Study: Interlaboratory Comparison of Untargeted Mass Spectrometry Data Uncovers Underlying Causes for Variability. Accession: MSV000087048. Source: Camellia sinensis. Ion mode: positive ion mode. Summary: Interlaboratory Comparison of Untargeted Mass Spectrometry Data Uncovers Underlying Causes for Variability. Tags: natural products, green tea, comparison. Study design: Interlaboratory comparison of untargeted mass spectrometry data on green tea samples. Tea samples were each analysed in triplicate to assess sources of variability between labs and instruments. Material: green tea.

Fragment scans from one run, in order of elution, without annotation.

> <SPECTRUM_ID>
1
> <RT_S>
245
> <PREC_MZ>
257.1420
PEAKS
(118.9202,4)
(136.9323,38)
(164.0719,8)
(177.9580,3)
(201.1013,5)
(201.1368,6)
(202.1244,5)
(212.1074,18)
(213.1120,3)
(214.1202,8)
(228.0916,21)
(229.0972,30)
(229.1341,100)
(230.0939,4)
(230.1153,13)
(230.1376,22)
(240.1006,4)
(242.1054,11)

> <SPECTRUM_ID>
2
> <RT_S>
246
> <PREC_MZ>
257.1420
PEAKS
(118.9212,6)
(136.9320,100)
(175.0069,6)
(177.9569,5)
(184.1113,6)
(201.1372,7)
(202.1167,8)
(212.1075,7)
(213.1093,5)
(227.0747,3)
(228.0903,19)
(229.0968,25)
(229.1333,86)
(230.1094,18)
(230.1231,8)
(230.1394,8)
(241.0439,3)
(242.1065,14)

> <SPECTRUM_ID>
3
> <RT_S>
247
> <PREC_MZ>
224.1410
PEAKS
(58.0649,5)
(79.0545,9)
(93.0707,35)
(97.9694,14)
(101.9513,15)
(119.0490,4)
(121.0653,32)
(141.9573,7)
(165.0553,100)
(166.0571,11)
(182.9629,4)

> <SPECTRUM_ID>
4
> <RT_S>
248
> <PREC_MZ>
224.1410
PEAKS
(79.0542,8)
(93.0702,25)
(97.9703,11)
(101.9508,13)
(119.0487,5)
(121.0649,28)
(122.0683,3)
(137.9644,4)
(141.9590,5)
(165.0554,100)
(166.0589,10)
(182.9604,4)

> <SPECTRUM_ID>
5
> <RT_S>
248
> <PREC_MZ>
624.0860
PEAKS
(136.0193,6)
(139.0398,9)
(153.0187,16)
(167.9929,14)
(177.0550,4)
(184.0730,4)
(287.0557,19)
(319.0242,6)
(334.0190,67)
(336.0215,5)
(454.0401,100)
(455.0407,25)
(456.0301,11)
(472.0550,16)
(486.0287,58)
(487.0288,14)
(488.0313,16)
(489.0442,5)

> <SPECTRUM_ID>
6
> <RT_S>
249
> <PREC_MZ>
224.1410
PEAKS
(58.0660,4)
(79.0549,10)
(93.0707,32)
(94.0746,4)
(97.9690,11)
(101.9505,15)
(119.0502,5)
(121.0665,31)
(137.9639,4)
(141.9598,8)
(165.0555,100)
(166.0609,11)
(182.9614,3)

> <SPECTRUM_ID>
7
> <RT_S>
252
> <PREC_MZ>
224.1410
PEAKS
(79.0546,7)
(93.0705,29)
(97.9697,16)
(101.9515,20)
(119.0510,6)
(121.0649,34)
(122.0684,3)
(137.9654,3)
(138.9718,3)
(141.9587,6)
(165.0556,100)
(166.0604,9)

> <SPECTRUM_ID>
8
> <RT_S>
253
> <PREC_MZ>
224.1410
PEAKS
(58.0665,3)
(79.0574,8)
(93.0708,32)
(97.9686,12)
(101.9509,16)
(119.0507,4)
(121.0659,27)
(122.0694,4)
(125.0976,3)
(137.9619,3)
(141.9597,7)
(165.0556,100)
(166.0578,11)
(171.1032,4)

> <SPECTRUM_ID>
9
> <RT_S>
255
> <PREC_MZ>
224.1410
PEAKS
(58.0662,4)
(79.0547,6)
(91.0553,4)
(93.0700,30)
(97.9684,9)
(101.9507,12)
(119.0504,6)
(121.0669,25)
(141.9577,7)
(165.0555,100)
(166.0593,10)
(167.0595,6)

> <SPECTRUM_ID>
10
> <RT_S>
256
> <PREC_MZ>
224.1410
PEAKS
(58.0653,3)
(79.0546,10)
(91.0546,5)
(93.0709,38)
(97.9697,16)
(101.9508,17)
(113.9646,3)
(119.0493,5)
(121.0644,30)
(137.9655,3)
(141.9587,8)
(165.0562,100)
(166.0594,12)
(167.0688,8)

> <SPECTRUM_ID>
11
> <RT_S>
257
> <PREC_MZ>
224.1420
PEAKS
(58.0648,4)
(79.0554,9)
(93.0715,26)
(97.9698,8)
(101.9509,19)
(119.0502,4)
(121.0664,32)
(122.0694,3)
(138.9709,3)
(165.0563,100)
(166.0603,10)

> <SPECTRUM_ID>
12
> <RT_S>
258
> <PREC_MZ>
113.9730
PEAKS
(58.0659,53)
(59.0734,55)
(74.9350,9)
(77.0386,100)
(79.0555,11)
(83.0024,19)
(91.0003,20)
(92.0011,37)
(96.0828,13)
(102.0539,10)

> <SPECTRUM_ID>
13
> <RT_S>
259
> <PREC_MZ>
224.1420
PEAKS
(58.0649,4)
(60.0818,4)
(79.0539,8)
(93.0710,35)
(97.9682,8)
(101.9499,9)
(119.0489,6)
(121.0662,30)
(122.0702,3)
(137.9665,3)
(141.9604,4)
(165.0557,100)
(166.0582,12)

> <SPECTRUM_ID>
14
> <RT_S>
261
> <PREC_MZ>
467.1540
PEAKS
(131.0496,71)
(132.0542,5)
(163.0401,100)
(164.0439,9)
(287.0917,16)
(319.0808,50)
(320.0847,9)

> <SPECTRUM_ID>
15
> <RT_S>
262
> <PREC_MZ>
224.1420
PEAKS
(58.0653,4)
(60.0802,3)
(79.0550,6)
(93.0708,33)
(97.9689,13)
(101.9502,12)
(119.0501,7)
(120.0525,3)
(121.0660,30)
(122.0674,3)
(141.9596,4)
(165.0560,100)
(166.0603,8)
(182.9617,4)

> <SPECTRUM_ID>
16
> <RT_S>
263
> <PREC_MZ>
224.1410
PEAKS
(79.0546,11)
(91.0581,3)
(93.0702,36)
(97.9696,14)
(101.9500,12)
(121.0659,31)
(141.9577,4)
(142.9756,3)
(165.0556,100)
(166.0585,10)

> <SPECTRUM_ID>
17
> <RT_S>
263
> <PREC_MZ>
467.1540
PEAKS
(95.0832,5)
(131.0504,74)
(132.0547,8)
(151.0389,5)
(151.1462,7)
(163.0400,100)
(164.0412,16)
(200.1187,10)
(205.1547,6)
(233.1586,5)
(248.0894,7)
(287.1013,6)
(306.1093,6)
(319.0795,64)
(320.0864,15)
(321.0591,33)
(429.1092,10)
(449.2770,6)

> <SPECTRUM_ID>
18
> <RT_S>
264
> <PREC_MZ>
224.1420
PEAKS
(79.0551,10)
(93.0707,36)
(97.9700,12)
(101.9492,16)
(119.0503,8)
(121.0655,31)
(122.0672,4)
(141.9585,8)
(142.9782,3)
(165.0550,100)
(166.0576,10)
(167.0697,4)
(182.9624,3)

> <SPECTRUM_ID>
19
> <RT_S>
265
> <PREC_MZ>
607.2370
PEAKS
(127.0406,75)
(151.0354,61)
(153.0170,94)
(173.1399,93)
(184.0750,59)
(283.1528,54)
(289.0515,97)
(301.1078,83)
(303.0484,100)
(355.0664,92)
(410.1342,85)
(411.1301,81)
(421.1328,53)
(465.1135,55)
(478.1718,93)
(561.2720,74)
(591.3619,62)
(592.1363,66)

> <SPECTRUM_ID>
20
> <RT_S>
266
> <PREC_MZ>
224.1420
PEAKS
(60.0799,3)
(79.0543,10)
(93.0707,27)
(97.9721,10)
(101.9510,13)
(119.0503,5)
(121.0650,28)
(137.9650,3)
(141.9584,4)
(165.0555,100)
(166.0595,12)

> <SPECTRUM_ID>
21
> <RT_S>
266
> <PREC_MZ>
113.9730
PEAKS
(58.0658,28)
(59.0732,69)
(69.9022,29)
(72.9378,26)
(74.0978,40)
(77.0395,100)
(96.0470,17)
(96.0800,9)
(98.9625,17)

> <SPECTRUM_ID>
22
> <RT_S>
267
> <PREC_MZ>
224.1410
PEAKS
(60.0814,3)
(79.0558,6)
(93.0707,29)
(97.9688,9)
(101.9503,14)
(119.0502,3)
(121.0661,31)
(141.9574,5)
(165.0563,100)
(166.0583,10)

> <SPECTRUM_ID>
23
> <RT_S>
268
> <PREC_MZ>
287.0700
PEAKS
(121.0574,14)
(123.0430,25)
(133.1033,11)
(139.0400,100)
(140.9563,11)
(165.0578,17)
(165.9088,18)
(167.1096,14)
(186.0999,11)
(189.9999,27)
(205.0524,13)
(212.9108,17)
(222.8102,14)
(229.1342,41)
(230.1345,11)
(249.0423,22)
(249.8759,14)
(257.1298,20)

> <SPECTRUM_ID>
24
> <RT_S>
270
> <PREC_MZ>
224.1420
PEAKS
(79.0555,5)
(93.0707,29)
(97.9698,10)
(101.9508,16)
(119.0496,3)
(121.0649,26)
(122.0688,4)
(141.9613,5)
(165.0549,100)
(166.0583,7)

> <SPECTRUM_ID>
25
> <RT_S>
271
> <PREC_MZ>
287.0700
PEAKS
(81.0706,10)
(109.1015,11)
(123.0479,25)
(139.0388,100)
(147.0769,18)
(163.0339,19)
(165.0562,16)
(165.9142,14)
(167.0386,16)
(189.0607,13)
(194.9687,10)
(197.0826,14)
(205.0499,25)
(229.1576,10)
(249.0482,13)
(249.0611,16)
(259.1205,12)
(282.1414,10)

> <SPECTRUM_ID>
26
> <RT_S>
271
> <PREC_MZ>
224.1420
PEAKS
(60.0801,3)
(79.0554,9)
(93.0708,27)
(97.9695,7)
(101.9507,13)
(119.0470,4)
(121.0650,23)
(165.0559,100)
(166.0583,12)

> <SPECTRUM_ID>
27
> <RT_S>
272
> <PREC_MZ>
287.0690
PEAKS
(81.0673,15)
(83.0888,13)
(107.0506,13)
(123.0460,16)
(123.1193,17)
(135.0825,21)
(135.1150,17)
(139.0398,100)
(161.1307,15)
(163.0389,20)
(205.0503,17)
(207.9028,22)
(223.8812,15)
(241.1035,13)
(241.1276,19)
(249.0527,15)
(273.1784,19)
(277.9377,12)

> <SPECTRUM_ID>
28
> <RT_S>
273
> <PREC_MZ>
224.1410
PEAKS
(58.0658,3)
(79.0558,7)
(91.0574,3)
(93.0705,32)
(97.9696,6)
(101.9504,20)
(119.0504,5)
(121.0659,26)
(141.9608,4)
(165.0558,100)
(166.0588,12)
(182.9612,4)

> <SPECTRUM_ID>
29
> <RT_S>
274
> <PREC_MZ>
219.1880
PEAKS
(118.9210,5)
(119.0504,11)
(133.1026,5)
(136.9320,32)
(161.1326,5)
(163.0375,5)
(178.1218,9)
(203.1437,100)
(204.1454,17)

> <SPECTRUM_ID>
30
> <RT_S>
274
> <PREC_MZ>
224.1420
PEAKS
(79.0544,9)
(93.0705,33)
(94.0760,3)
(97.9700,7)
(101.9512,7)
(119.0546,4)
(121.0662,29)
(137.9653,4)
(141.9593,4)
(165.0557,100)
(166.0571,12)
(167.0637,3)
(182.9649,3)

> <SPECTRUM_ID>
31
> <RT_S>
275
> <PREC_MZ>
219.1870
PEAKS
(91.0541,6)
(92.0507,5)
(118.9208,25)
(119.0503,23)
(121.0655,3)
(121.1015,5)
(133.1026,5)
(136.9316,95)
(142.0648,4)
(159.0829,4)
(161.1280,6)
(163.0410,10)
(178.1233,31)
(203.1437,100)
(204.1470,11)

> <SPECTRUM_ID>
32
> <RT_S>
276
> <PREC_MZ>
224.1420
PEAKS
(79.0542,4)
(91.0519,3)
(93.0706,32)
(97.9694,8)
(101.9496,12)
(121.0656,31)
(122.0689,4)
(165.0555,100)
(166.0582,12)

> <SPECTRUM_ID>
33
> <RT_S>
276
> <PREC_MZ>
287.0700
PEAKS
(109.1020,15)
(119.0840,17)
(123.0464,31)
(135.0792,25)
(139.0402,100)
(149.1316,14)
(165.0204,23)
(165.0547,16)
(199.1573,18)
(201.1318,20)
(207.0830,18)
(217.1550,15)
(226.2129,17)
(245.9003,16)
(249.0493,39)
(249.8701,16)
(269.0919,65)
(273.1827,16)

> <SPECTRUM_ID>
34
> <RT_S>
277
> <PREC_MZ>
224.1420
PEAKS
(58.0656,4)
(79.0554,13)
(93.0706,36)
(97.9700,5)
(101.9501,13)
(119.0507,7)
(121.0654,29)
(122.0695,5)
(141.9601,5)
(165.0551,100)
(166.0585,10)
(182.9632,5)

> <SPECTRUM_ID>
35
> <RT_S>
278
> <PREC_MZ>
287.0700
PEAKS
(76.0492,15)
(107.0865,9)
(125.0018,26)
(125.1077,15)
(139.0410,37)
(147.0746,8)
(163.0364,8)
(165.0529,9)
(167.0334,13)
(179.0752,9)
(189.0361,9)
(207.0793,100)
(208.0827,15)
(209.0923,10)
(229.8755,8)
(249.0514,21)
(269.0392,8)
(273.1851,11)

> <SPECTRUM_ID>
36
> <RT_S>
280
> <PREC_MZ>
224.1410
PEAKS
(79.0537,8)
(91.0540,3)
(93.0706,36)
(97.9704,6)
(101.9504,15)
(119.0496,4)
(121.0658,31)
(163.1486,5)
(165.0557,100)
(166.0581,7)
(180.1759,6)
(208.1705,8)

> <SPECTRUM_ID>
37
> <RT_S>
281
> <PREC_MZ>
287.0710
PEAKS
(131.0424,19)
(139.0398,100)
(147.1170,12)
(149.0634,17)
(151.0432,12)
(160.8796,12)
(165.9110,21)
(167.0303,15)
(201.8987,14)
(207.0877,13)
(208.0046,10)
(218.0854,15)
(225.1656,22)
(231.0675,12)
(249.0467,18)
(250.1928,15)
(273.0782,11)
(273.1826,17)

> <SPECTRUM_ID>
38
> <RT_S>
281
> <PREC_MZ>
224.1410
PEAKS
(79.0551,7)
(81.0699,4)
(83.0869,5)
(93.0701,37)
(95.0870,6)
(97.9699,8)
(101.9499,15)
(107.0862,5)
(121.0657,28)
(141.9576,5)
(142.9776,3)
(163.0726,4)
(163.1498,11)
(165.0553,100)
(166.0581,10)
(180.1744,23)
(181.1560,4)
(208.1705,21)

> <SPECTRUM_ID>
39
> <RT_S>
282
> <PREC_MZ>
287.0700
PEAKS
(123.0450,26)
(135.1183,20)
(139.0419,74)
(157.1155,16)
(162.0557,42)
(163.0729,100)
(165.0552,20)
(165.0770,19)
(165.9103,16)
(177.0831,17)
(210.0858,37)
(225.1080,31)
(231.0673,15)
(233.1560,26)
(243.1595,92)
(249.0452,33)
(273.0790,33)
(273.1921,25)

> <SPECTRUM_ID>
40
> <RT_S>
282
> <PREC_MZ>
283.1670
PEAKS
(163.0737,4)
(177.0893,100)
(178.0911,13)
(207.0990,23)

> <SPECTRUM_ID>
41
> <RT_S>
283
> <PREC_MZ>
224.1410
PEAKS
(60.0810,3)
(79.0547,10)
(91.0535,3)
(93.0696,30)
(97.9702,6)
(101.9513,16)
(119.0522,4)
(121.0659,27)
(122.0698,5)
(138.9725,3)
(141.9593,5)
(163.0735,34)
(164.0731,3)
(165.0559,100)
(166.0585,14)
(182.9639,5)

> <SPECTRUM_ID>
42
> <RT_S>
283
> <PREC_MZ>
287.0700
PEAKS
(123.0442,13)
(139.0406,31)
(145.0964,6)
(162.0530,24)
(163.0355,9)
(163.0735,100)
(164.0743,11)
(165.9136,7)
(177.0878,27)
(178.0930,6)
(207.1008,9)
(210.0852,6)
(210.0966,7)
(225.1102,10)
(243.1576,7)
(249.0585,9)
(253.1569,9)
(271.1670,7)

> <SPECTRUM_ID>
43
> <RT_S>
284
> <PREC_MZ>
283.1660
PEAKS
(163.0729,3)
(177.0890,100)
(178.0915,9)
(207.0990,23)
(208.1013,3)
(253.1398,4)

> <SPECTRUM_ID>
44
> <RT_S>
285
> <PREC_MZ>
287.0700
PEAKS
(121.0642,22)
(121.1014,11)
(123.0443,14)
(123.0833,12)
(131.0911,11)
(139.0397,100)
(163.0729,23)
(165.9131,23)
(167.0389,15)
(185.0504,13)
(191.1076,11)
(206.9394,11)
(213.1074,13)
(245.1900,12)
(249.0487,26)
(249.1542,17)
(249.8711,15)
(254.1924,14)

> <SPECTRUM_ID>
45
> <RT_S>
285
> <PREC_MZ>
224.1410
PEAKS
(79.0552,9)
(93.0705,32)
(97.9690,9)
(101.9501,13)
(119.0497,5)
(121.0658,35)
(122.0699,3)
(124.0738,3)
(137.9662,4)
(141.9582,5)
(165.0556,100)
(166.0589,12)

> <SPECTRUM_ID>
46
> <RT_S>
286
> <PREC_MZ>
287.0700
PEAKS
(97.1202,11)
(117.0667,11)
(123.0462,15)
(136.9096,12)
(139.0404,100)
(153.0585,10)
(165.9111,26)
(171.0230,11)
(172.9514,13)
(173.0741,16)
(177.1202,12)
(179.0705,10)
(190.0660,11)
(207.0639,11)
(213.0521,16)
(227.1009,16)
(249.0464,16)
(273.0735,11)

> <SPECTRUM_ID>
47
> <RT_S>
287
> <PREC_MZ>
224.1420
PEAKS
(58.0649,3)
(79.0550,8)
(91.0543,6)
(93.0706,40)
(97.9700,8)
(101.9504,17)
(119.0496,6)
(121.0659,27)
(137.9656,3)
(141.9584,4)
(165.0558,100)
(166.0591,7)

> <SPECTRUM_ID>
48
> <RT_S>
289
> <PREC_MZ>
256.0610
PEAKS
(136.9313,10)
(165.9791,5)
(194.0100,100)
(195.0123,13)
(196.0065,10)

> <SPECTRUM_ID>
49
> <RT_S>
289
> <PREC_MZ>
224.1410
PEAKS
(58.0656,5)
(79.0543,7)
(93.0701,32)
(94.0719,3)
(97.9700,10)
(101.9510,13)
(119.0504,6)
(121.0648,25)
(165.0553,100)
(166.0577,13)

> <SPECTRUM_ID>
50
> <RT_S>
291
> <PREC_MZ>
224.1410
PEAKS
(58.0639,3)
(79.0542,9)
(93.0708,31)
(97.9696,6)
(99.9699,4)
(101.9500,15)
(121.0652,32)
(122.0694,3)
(141.9584,5)
(142.9775,3)
(165.0549,100)
(166.0587,12)
(182.9586,3)

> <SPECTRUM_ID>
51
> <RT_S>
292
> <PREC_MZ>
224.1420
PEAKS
(79.0542,10)
(91.0562,4)
(93.0711,34)
(97.9697,7)
(101.9503,13)
(119.0502,5)
(121.0655,27)
(122.0696,3)
(137.9645,3)
(165.0557,100)
(166.0594,10)

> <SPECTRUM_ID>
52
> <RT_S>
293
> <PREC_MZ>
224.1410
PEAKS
(79.0553,7)
(91.0549,5)
(93.0708,27)
(94.0730,4)
(97.9697,4)
(101.9507,13)
(119.0485,3)
(121.0658,30)
(122.0702,4)
(165.0555,100)
(166.0591,11)
(182.9636,3)

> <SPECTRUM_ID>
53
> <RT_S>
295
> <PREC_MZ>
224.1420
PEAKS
(60.0801,4)
(79.0541,11)
(93.0700,26)
(97.9696,7)
(101.9503,11)
(121.0660,23)
(165.0553,100)
(166.0612,7)

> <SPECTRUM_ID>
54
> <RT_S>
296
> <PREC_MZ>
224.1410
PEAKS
(58.0663,4)
(60.0810,4)
(79.0546,9)
(91.0530,3)
(93.0713,34)
(97.9681,3)
(101.9503,13)
(119.0497,3)
(121.0659,30)
(122.0703,3)
(137.9633,4)
(141.9612,5)
(163.0718,4)
(165.0558,100)
(166.0581,10)

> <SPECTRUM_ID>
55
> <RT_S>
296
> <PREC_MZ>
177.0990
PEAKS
(56.9649,11)
(69.0454,50)
(93.0711,9)
(96.0549,29)
(96.9391,7)
(97.0606,7)
(97.9913,13)
(98.9618,100)
(98.9848,28)
(115.0293,9)
(118.0870,9)
(121.1021,10)
(123.0694,8)
(136.9301,8)
(137.9652,8)
(139.9843,18)
(149.0197,8)
(150.0781,8)

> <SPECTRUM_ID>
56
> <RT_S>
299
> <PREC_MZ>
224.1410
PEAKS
(58.0657,3)
(79.0544,10)
(93.0709,32)
(97.9695,5)
(101.9503,16)
(119.0494,5)
(121.0646,25)
(122.0661,4)
(137.9646,4)
(165.0563,100)
(166.0588,9)
(182.9617,4)

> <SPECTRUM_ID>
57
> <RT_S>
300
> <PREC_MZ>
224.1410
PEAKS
(58.0662,4)
(79.0534,6)
(93.0704,29)
(97.9683,3)
(101.9508,18)
(119.0495,5)
(121.0657,26)
(122.0680,3)
(138.9719,3)
(141.9584,4)
(165.0552,100)
(166.0584,12)

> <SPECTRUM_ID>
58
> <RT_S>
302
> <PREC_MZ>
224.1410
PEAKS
(79.0547,5)
(93.0700,34)
(97.9688,4)
(101.9489,17)
(119.0508,5)
(121.0650,26)
(142.9762,3)
(165.0558,100)
(166.0577,11)

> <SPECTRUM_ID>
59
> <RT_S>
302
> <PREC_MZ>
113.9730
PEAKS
(59.0693,33)
(62.0248,29)
(71.0298,42)
(72.9381,14)
(77.0390,22)
(85.0675,22)
(89.0850,14)
(91.0057,24)
(91.0523,100)
(97.0406,47)
(98.9642,22)
(98.9865,24)

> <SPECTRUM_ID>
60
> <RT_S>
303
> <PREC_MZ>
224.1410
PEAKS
(60.0824,4)
(79.0552,8)
(91.0544,4)
(93.0701,34)
(94.0733,3)
(97.9700,6)
(101.9506,16)
(119.0497,4)
(121.0650,31)
(122.0681,5)
(142.9757,3)
(165.0549,100)
(166.0589,13)

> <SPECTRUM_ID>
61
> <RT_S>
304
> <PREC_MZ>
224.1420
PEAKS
(58.0649,4)
(79.0543,8)
(93.0700,38)
(94.0732,4)
(101.9502,12)
(119.0510,7)
(121.0641,28)
(165.0546,100)
(166.0583,8)
(182.9637,5)

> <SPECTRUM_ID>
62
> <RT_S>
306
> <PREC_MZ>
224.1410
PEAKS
(58.0626,6)
(60.0813,3)
(79.0539,9)
(91.0539,4)
(93.0705,31)
(97.9705,7)
(101.9508,15)
(119.0507,5)
(121.0651,29)
(137.9660,4)
(165.0554,100)
(166.0576,5)
(182.9655,3)

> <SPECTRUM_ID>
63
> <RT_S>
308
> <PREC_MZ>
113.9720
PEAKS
(52.0489,30)
(58.0662,29)
(63.0226,39)
(75.0107,31)
(77.0387,100)
(81.9936,58)
(82.0004,77)
(91.9243,23)
(91.9984,26)

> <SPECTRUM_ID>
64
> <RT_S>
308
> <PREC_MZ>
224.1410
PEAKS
(58.0659,5)
(60.0800,3)
(79.0550,8)
(93.0704,44)
(97.9700,3)
(101.9504,10)
(119.0508,6)
(121.0650,31)
(122.0688,3)
(165.0554,100)
(166.0574,8)
(182.9612,3)

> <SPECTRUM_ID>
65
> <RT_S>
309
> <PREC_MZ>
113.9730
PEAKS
(58.0643,83)
(72.9354,20)
(77.0378,37)
(81.9932,70)
(82.9938,100)
(83.0882,36)
(89.0388,31)
(92.0026,27)
(104.9554,18)

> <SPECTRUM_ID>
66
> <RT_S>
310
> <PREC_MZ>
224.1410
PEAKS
(58.0663,3)
(60.0797,5)
(77.0360,3)
(79.0546,7)
(91.0538,4)
(93.0707,29)
(94.0737,3)
(101.9494,8)
(119.0505,5)
(121.0661,22)
(137.9646,4)
(165.0552,100)
(166.0594,9)
(187.1313,4)

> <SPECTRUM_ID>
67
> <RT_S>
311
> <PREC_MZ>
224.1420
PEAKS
(79.0549,10)
(93.0708,35)
(97.9678,4)
(101.9501,15)
(119.0493,6)
(121.0652,28)
(122.0688,5)
(137.9627,3)
(138.9704,4)
(165.0562,100)
(166.0584,7)
(182.1266,4)
(182.9619,3)
(186.1309,7)
(187.1315,39)

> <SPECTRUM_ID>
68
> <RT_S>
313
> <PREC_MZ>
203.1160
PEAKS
(83.0832,28)
(98.9645,31)
(119.0187,16)
(121.0455,78)
(122.9638,41)
(123.0816,16)
(124.9641,100)
(131.0297,20)
(137.0456,18)
(141.9823,16)
(145.0333,15)
(145.1037,19)
(147.1173,16)
(158.0809,18)
(163.1117,29)
(164.0302,20)
(177.0907,23)
(179.0952,18)

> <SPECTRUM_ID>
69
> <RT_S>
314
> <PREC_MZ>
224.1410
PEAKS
(58.0650,4)
(79.0536,12)
(93.0710,29)
(97.9701,3)
(101.9498,15)
(119.0502,6)
(121.0664,32)
(165.0560,100)
(166.0599,6)
(182.9608,4)
(187.1291,8)

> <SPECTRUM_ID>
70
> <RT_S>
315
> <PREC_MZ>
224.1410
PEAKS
(58.0650,5)
(60.0804,5)
(79.0551,6)
(93.0705,28)
(94.0765,4)
(97.9703,4)
(101.9506,11)
(119.0500,4)
(121.0655,32)
(137.9628,3)
(165.0560,100)
(166.0578,10)

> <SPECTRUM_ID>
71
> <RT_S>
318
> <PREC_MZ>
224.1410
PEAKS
(79.0532,7)
(93.0703,35)
(94.0752,4)
(97.9699,4)
(101.9517,12)
(121.0660,28)
(165.0556,100)
(166.0580,12)
(182.9639,3)

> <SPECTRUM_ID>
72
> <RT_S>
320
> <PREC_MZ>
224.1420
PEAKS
(60.0816,3)
(79.0533,7)
(93.0704,33)
(97.9702,5)
(101.9518,13)
(119.0496,4)
(121.0663,23)
(165.0552,100)
(166.0578,12)

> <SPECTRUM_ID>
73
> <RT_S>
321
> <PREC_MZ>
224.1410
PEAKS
(58.0653,6)
(79.0550,9)
(91.0539,3)
(93.0700,30)
(94.0749,5)
(97.9694,4)
(101.9505,13)
(119.0507,4)
(121.0657,30)
(165.0549,100)
(166.0576,11)
(182.9643,3)

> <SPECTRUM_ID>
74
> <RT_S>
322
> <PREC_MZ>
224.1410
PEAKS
(79.0539,6)
(91.0549,3)
(93.0707,44)
(97.9693,5)
(101.9505,15)
(119.0506,5)
(121.0656,29)
(137.9636,3)
(165.0552,100)
(166.0563,13)
(207.0325,10)
